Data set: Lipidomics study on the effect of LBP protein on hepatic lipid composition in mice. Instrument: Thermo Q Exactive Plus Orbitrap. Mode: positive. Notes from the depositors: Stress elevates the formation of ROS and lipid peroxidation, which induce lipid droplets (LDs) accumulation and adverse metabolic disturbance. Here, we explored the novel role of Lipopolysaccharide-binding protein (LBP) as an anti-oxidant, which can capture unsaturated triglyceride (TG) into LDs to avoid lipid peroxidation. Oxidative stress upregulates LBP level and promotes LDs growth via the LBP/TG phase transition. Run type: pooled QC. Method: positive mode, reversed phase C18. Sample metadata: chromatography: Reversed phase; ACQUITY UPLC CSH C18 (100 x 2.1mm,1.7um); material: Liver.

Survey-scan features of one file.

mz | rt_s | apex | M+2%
226.211 | 1028 | 1.5e7 | -
226.462 | 1028 | 9.9e6 | -
879.738 | 1028 | 7.2e6 | -
232.715 | 1028 | 3.9e6 | -
219.707 | 1029 | 1.6e7 | -
219.951 | 1029 | 1.4e7 | -
219.958 | 1029 | 8.9e6 | -
1713.580 | 1029 | 8.9e6 | 94
883.769 | 1029 | 7.4e6 | -
301.233 | 1029 | 4.4e6 | -
213.197 | 1029 | 2.8e6 | -
948.893 | 1030 | 1.7e7 | -
963.913 | 1030 | 1.5e7 | -
633.578 | 1030 | 2.1e6 | -
210.079 | 1030 | 2.0e6 | -
789.767 | 1031 | 8.3e6 | -
1074.963 | 1031 | 3.7e6 | -
1791.628 | 1031 | 2.9e6 | 78
974.910 | 1032 | 1.4e7 | -
909.786 | 1032 | 1.1e7 | -
1100.978 | 1032 | 5.3e6 | -
1014.942 | 1032 | 4.3e6 | -
369.351 | 1033 | 1.6e7 | -
912.836 | 1033 | 1.4e7 | 24
1006.879 | 1033 | 9.3e6 | -
1180.027 | 1033 | 5.1e6 | -
274.273 | 1033 | 2.5e6 | -
1153.009 | 1034 | 9.4e6 | -
884.773 | 1034 | 5.1e6 | -
1179.024 | 1034 | 4.2e6 | -
383.367 | 1034 | 2.6e6 | -
1150.994 | 1034 | 2.3e6 | -
219.197 | 1034 | 1.7e6 | -
1203.025 | 1034 | 1.2e6 | -
830.794 | 1034 | 1.1e6 | -
980.863 | 1035 | 9.3e6 | -
1177.007 | 1035 | 2.6e6 | -
1204.026 | 1035 | 1.4e6 | -
219.448 | 1035 | 1.2e6 | -
811.602 | 1035 | 9.9e5 | -
589.555 | 1036 | 7.7e6 | -
845.794 | 1036 | 3.3e6 | -
229.708 | 1036 | 2.1e6 | -
1780.632 | 1036 | 1.8e6 | -
229.959 | 1036 | 1.1e6 | -
970.878 | 1037 | 1.2e7 | 34
1126.993 | 1037 | 8.7e6 | -
819.778 | 1037 | 4.4e6 | -
619.565 | 1037 | 3.7e6 | -
223.204 | 1037 | 2.6e6 | -
593.550 | 1037 | 2.4e6 | -
1753.612 | 1037 | 2.3e6 | -
778.766 | 1037 | 1.5e6 | -
591.534 | 1037 | 1.3e6 | -
228.105 | 1037 | 9.9e5 | -
523.450 | 1037 | 9.8e5 | -
219.454 | 1037 | 8.9e5 | -
810.789 | 1038 | 1.0e7 | -
537.523 | 1038 | 8.2e6 | -
998.905 | 1038 | 1.4e6 | -
1114.993 | 1038 | 1.1e6 | -
1008.893 | 1039 | 1.0e7 | -
565.554 | 1039 | 3.5e6 | -
990.883 | 1039 | 2.9e6 | -
591.570 | 1039 | 2.1e6 | -
794.794 | 1039 | 1.3e6 | -
997.896 | 1039 | 1.1e6 | -
750.557 | 1039 | 8.3e5 | -
914.852 | 1040 | 1.5e7 | -
1082.947 | 1040 | 2.4e6 | -
429.372 | 1040 | 1.0e6 | -
938.853 | 1041 | 1.0e7 | -
964.867 | 1041 | 9.6e6 | -
994.878 | 1041 | 1.7e6 | -
1469.015 | 1041 | 1.5e6 | -
1107.948 | 1041 | 1.2e6 | -
1160.985 | 1041 | 8.5e5 | -
1016.957 | 1042 | 1.0e7 | 34
1102.994 | 1042 | 9.5e6 | 38
1002.942 | 1042 | 8.1e6 | -
1042.972 | 1042 | 4.7e6 | -
1028.956 | 1042 | 4.2e6 | -
937.817 | 1042 | 4.0e6 | -
1076.978 | 1042 | 3.0e6 | -
226.708 | 1043 | 7.3e6 | -
1181.040 | 1043 | 6.8e6 | -
226.959 | 1043 | 4.9e6 | -
226.715 | 1043 | 4.5e6 | -
633.582 | 1043 | 4.4e6 | -
301.226 | 1043 | 3.7e6 | -
233.212 | 1043 | 3.5e6 | -
1769.640 | 1043 | 3.4e6 | -
226.966 | 1043 | 2.8e6 | -
233.463 | 1043 | 2.2e6 | -
1054.973 | 1043 | 2.2e6 | -
233.219 | 1043 | 2.0e6 | -
1013.925 | 1043 | 1.9e6 | -
1068.987 | 1043 | 1.6e6 | -
233.470 | 1043 | 1.6e6 | -
851.825 | 1043 | 1.1e6 | -
1129.009 | 1044 | 1.5e7 | -
1155.025 | 1044 | 1.4e7 | -
964.923 | 1044 | 9.6e6 | 29
607.566 | 1044 | 7.6e6 | -
950.907 | 1044 | 7.3e6 | -
911.801 | 1044 | 7.3e6 | 18
220.204 | 1044 | 2.5e6 | -
220.211 | 1044 | 1.6e6 | -
1159.979 | 1044 | 1.4e6 | -
1239.118 | 1044 | 8.5e5 | -
966.885 | 1045 | 4.8e6 | -
885.783 | 1045 | 2.9e6 | -
886.786 | 1045 | 2.7e6 | -
963.833 | 1045 | 1.8e6 | -
1207.051 | 1045 | 1.4e6 | -
940.867 | 1047 | 1.1e7 | -
808.809 | 1047 | 5.5e6 | -
791.784 | 1047 | 3.9e6 | -
1034.911 | 1047 | 3.1e6 | -
938.812 | 1047 | 1.4e6 | -
996.892 | 1047 | 1.4e6 | -
391.283 | 1047 | 1.0e6 | -
881.756 | 1048 | 4.5e6 | -
832.810 | 1048 | 3.9e6 | -
858.826 | 1048 | 3.1e6 | -
1036.925 | 1048 | 2.9e6 | -
864.795 | 1048 | 2.3e6 | -
1117.011 | 1048 | 1.3e6 | -
853.724 | 1048 | 1.3e6 | -
1471.029 | 1048 | 9.8e5 | -
998.909 | 1049 | 3.4e6 | -
1144.028 | 1049 | 1.0e6 | -
972.893 | 1050 | 1.2e7 | -
942.886 | 1050 | 1.0e7 | -
894.845 | 1050 | 1.0e7 | 17
563.539 | 1050 | 3.1e6 | -
1467.004 | 1050 | 1.5e6 | -
1348.244 | 1050 | 1.2e6 | -
301.231 | 1050 | 1.0e6 | -
643.602 | 1050 | 1.0e6 | -
1169.042 | 1050 | 1.0e6 | -
1347.241 | 1050 | 8.5e5 | -
946.786 | 1051 | 1.2e7 | -
565.554 | 1051 | 1.2e7 | 7
950.814 | 1051 | 1.0e7 | -
758.568 | 1051 | 9.5e6 | -
844.738 | 1051 | 9.4e6 | -
820.737 | 1051 | 8.7e6 | -
591.571 | 1051 | 8.6e6 | -
782.568 | 1051 | 8.1e6 | 24
806.568 | 1051 | 7.6e6 | -
944.770 | 1051 | 7.6e6 | -
895.757 | 1051 | 6.2e6 | -
868.738 | 1051 | 5.3e6 | -
786.599 | 1051 | 4.6e6 | -
810.599 | 1051 | 4.3e6 | -
760.582 | 1051 | 4.3e6 | -
818.721 | 1051 | 3.8e6 | -
918.754 | 1051 | 3.8e6 | -
768.553 | 1051 | 3.5e6 | -
905.758 | 1051 | 3.4e6 | -
764.523 | 1051 | 3.4e6 | -
860.770 | 1051 | 2.9e6 | -
842.721 | 1051 | 2.7e6 | -
576.506 | 1051 | 2.4e6 | -
972.803 | 1051 | 2.2e6 | -
968.770 | 1051 | 2.1e6 | -
816.705 | 1051 | 2.1e6 | -
892.738 | 1051 | 2.0e6 | -
970.783 | 1051 | 1.9e6 | -
664.457 | 1051 | 1.9e6 | -
834.600 | 1051 | 1.9e6 | -
869.792 | 1051 | 1.8e6 | -
981.866 | 1051 | 1.4e6 | -
834.754 | 1051 | 1.4e6 | -
873.821 | 1051 | 1.3e6 | -
929.754 | 1051 | 1.3e6 | -
792.707 | 1051 | 1.3e6 | -
523.450 | 1051 | 1.3e6 | -
794.720 | 1051 | 1.2e6 | -
787.668 | 1051 | 1.1e6 | -
793.556 | 1051 | 1.0e6 | -
901.722 | 1051 | 1.0e6 | -
552.506 | 1051 | 9.9e5 | -
857.752 | 1051 | 9.9e5 | -
899.837 | 1051 | 9.3e5 | -
778.764 | 1051 | 8.2e5 | -
1105.010 | 1052 | 1.0e7 | 28
593.587 | 1052 | 3.6e6 | -
617.586 | 1052 | 3.0e6 | -
619.602 | 1052 | 2.1e6 | -
1018.915 | 1052 | 2.0e6 | -
895.807 | 1052 | 1.5e6 | -
1078.993 | 1052 | 1.5e6 | -
1109.964 | 1052 | 1.3e6 | -
1098.942 | 1052 | 1.1e6 | -
589.556 | 1052 | 8.3e5 | -
1131.025 | 1054 | 1.5e7 | 41
1157.041 | 1054 | 1.2e7 | 36
1010.909 | 1054 | 6.2e6 | -
